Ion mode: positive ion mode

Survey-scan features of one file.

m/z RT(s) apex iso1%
701.276 889 4.3e1 -
584.420 890 6.8e1 -
717.388 890 6.3e1 -
659.302 891 1.1e2 -
609.442 891 7.9e1 -
670.260 891 5.4e1 -
585.424 891 5.1e1 -
781.541 891 4.1e1 -
381.234 892 6.6e1 -
245.875 892 4.3e1 -
780.531 893 1.1e2 -
757.418 893 6.7e1 -
717.398 893 5.2e1 -
503.355 893 4.5e1 -
243.881 893 9.7e1 -
284.282 893 9.6e1 -
831.491 893 5.2e1 -
140.992 893 4.2e1 -
814.508 894 8.5e1 -
804.489 894 7.7e1 -
649.400 894 6.8e1 -
748.464 894 6.2e1 -
752.474 894 5.4e1 -
818.435 894 4.7e1 -
813.498 894 4.6e1 -
263.242 895 8.0e1 -
608.269 895 7.5e1 -
805.486 895 6.5e1 -
758.407 895 4.6e1 -
633.402 895 1.4e2 -
820.470 895 8.2e1 -
842.534 895 6.5e1 -
862.479 895 6.2e1 -
806.511 895 5.5e1 -
149.021 896 7.9e1 -
607.284 896 7.4e1 -
787.493 896 6.1e1 -
835.457 896 4.6e1 -
336.315 896 4.4e1 -
753.265 896 4.3e1 -
489.346 896 1.4e2 30
640.277 896 1.1e2 -
779.532 896 1.0e2 -
651.407 896 6.5e1 -
965.493 896 6.0e1 81
184.984 896 5.6e1 -
182.958 896 4.6e1 -
789.506 897 1.2e2 -
513.241 897 1.0e2 49
753.482 897 8.6e1 -
828.528 897 5.7e1 -
514.236 897 5.0e1 65
756.525 897 4.9e1 -
504.233 897 1.7e2 47
1008.527 897 1.6e2 59
933.539 897 1.2e2 66
753.492 897 9.3e1 45
994.557 897 8.9e1 -
514.242 897 6.5e1 50
1000.595 897 6.0e1 -
335.255 897 5.9e1 -
692.432 897 5.2e1 -
677.192 898 1.7e2 47
505.231 898 1.1e2 42
951.556 898 9.8e1 64
720.253 898 6.9e1 -
736.258 898 4.4e1 -
659.233 898 1.4e2 -
730.174 898 4.1e1 -
719.255 899 1.8e2 51
721.263 899 1.4e2 50
1256.507 899 1.3e2 -
1279.488 899 7.5e1 -
718.268 899 5.2e1 -
733.261 899 4.9e1 -
686.254 899 1.6e2 -
933.549 899 1.2e2 -
668.250 899 1.0e2 -
737.266 899 8.9e1 -
1290.512 899 7.0e1 -
805.495 899 6.5e1 -
728.279 899 6.0e1 -
265.250 899 5.2e1 -
1308.539 899 5.1e1 -
649.391 899 5.0e1 -
842.542 899 5.0e1 -
705.269 900 1.4e2 -
628.479 900 1.3e2 -
681.257 900 9.5e1 -
711.275 900 7.6e1 -
805.507 900 7.3e1 -
1307.513 900 6.9e1 -
543.368 900 5.9e1 -
716.256 900 5.8e1 -
627.799 900 5.3e1 -
532.373 900 4.6e1 -
1348.439 900 4.5e1 -
1861.789 900 1.8e2 117
699.261 900 1.7e2 50
626.572 900 1.1e2 -
1247.152 900 6.7e1 -
698.266 900 6.0e1 -
858.534 900 5.7e1 76
733.275 900 5.5e1 -
547.388 900 5.4e1 -
676.278 900 4.8e1 -
662.279 900 4.3e1 -
1589.826 901 1.8e2 90
726.274 901 1.8e2 -
503.355 901 1.6e2 -
683.256 901 1.2e2 54
646.401 901 1.1e2 -
1291.527 901 8.6e1 -
682.259 901 8.4e1 -
697.260 901 8.2e1 -
660.251 901 7.2e1 67
893.475 901 6.7e1 79
608.281 901 6.3e1 -
1272.512 901 5.6e1 -
1280.487 901 5.5e1 -
1015.629 901 5.4e1 -
881.571 901 5.0e1 -
680.298 901 4.7e1 -
409.193 901 1.4e2 50
531.374 901 1.3e2 -
1273.515 901 1.3e2 84
715.257 901 1.2e2 -
1289.513 901 9.2e1 -
624.895 901 9.2e1 -
607.276 901 8.8e1 -
410.193 901 7.7e1 -
506.195 901 7.6e1 -
789.932 901 7.4e1 -
678.290 901 7.1e1 65
658.259 901 5.1e1 -
418.199 901 5.0e1 -
1015.614 901 4.6e1 -
269.169 901 4.2e1 -
541.382 902 1.6e2 45
1244.029 902 1.2e2 -
1255.501 902 1.2e2 -
702.263 902 9.3e1 -
737.293 902 9.0e1 -
798.938 902 8.0e1 74
729.163 902 6.6e1 -
858.517 902 5.7e1 77
1239.507 902 5.6e1 -
619.421 902 5.3e1 -
884.473 902 5.2e1 -
1592.858 902 5.1e1 -
740.279 902 5.1e1 -
725.453 902 1.8e2 50
530.385 902 1.6e2 -
657.273 902 1.5e2 -
531.366 902 1.5e2 -
879.548 902 1.4e2 -
307.222 902 1.3e2 -
905.474 902 8.8e1 -
1014.626 902 8.3e1 -
487.335 902 8.1e1 -
712.288 902 6.4e1 -
706.276 902 6.2e1 -
727.156 902 5.6e1 -
605.362 902 4.4e1 -
504.364 902 4.2e1 -
490.358 902 4.2e1 -
880.553 903 1.4e2 -
683.265 903 1.2e2 51
812.527 903 1.2e2 -
727.274 903 9.7e1 -
626.455 903 8.0e1 -
515.356 903 7.9e1 -
738.276 903 6.8e1 -
743.251 903 5.8e1 -
970.602 903 5.6e1 -
269.172 903 4.7e1 -
507.195 903 4.6e1 -
627.993 903 4.4e1 -
1347.428 903 4.2e1 -
737.491 903 4.1e1 -
1245.048 903 1.4e2 -
519.364 903 1.1e2 38
715.402 903 1.1e2 -
709.265 903 9.6e1 -
469.274 903 8.5e1 -
693.271 903 7.0e1 -
676.267 903 5.6e1 -
559.388 903 5.1e1 -
665.251 903 5.0e1 -
690.281 904 1.3e2 -
820.465 904 1.1e2 -
727.265 904 1.0e2 -
692.263 904 8.6e1 -
813.502 904 5.8e1 -
675.260 904 5.2e1 -
1350.435 904 4.3e1 -
710.274 904 1.3e2 -
598.412 904 1.3e2 -
619.781 904 1.0e2 -
697.272 904 8.0e1 -
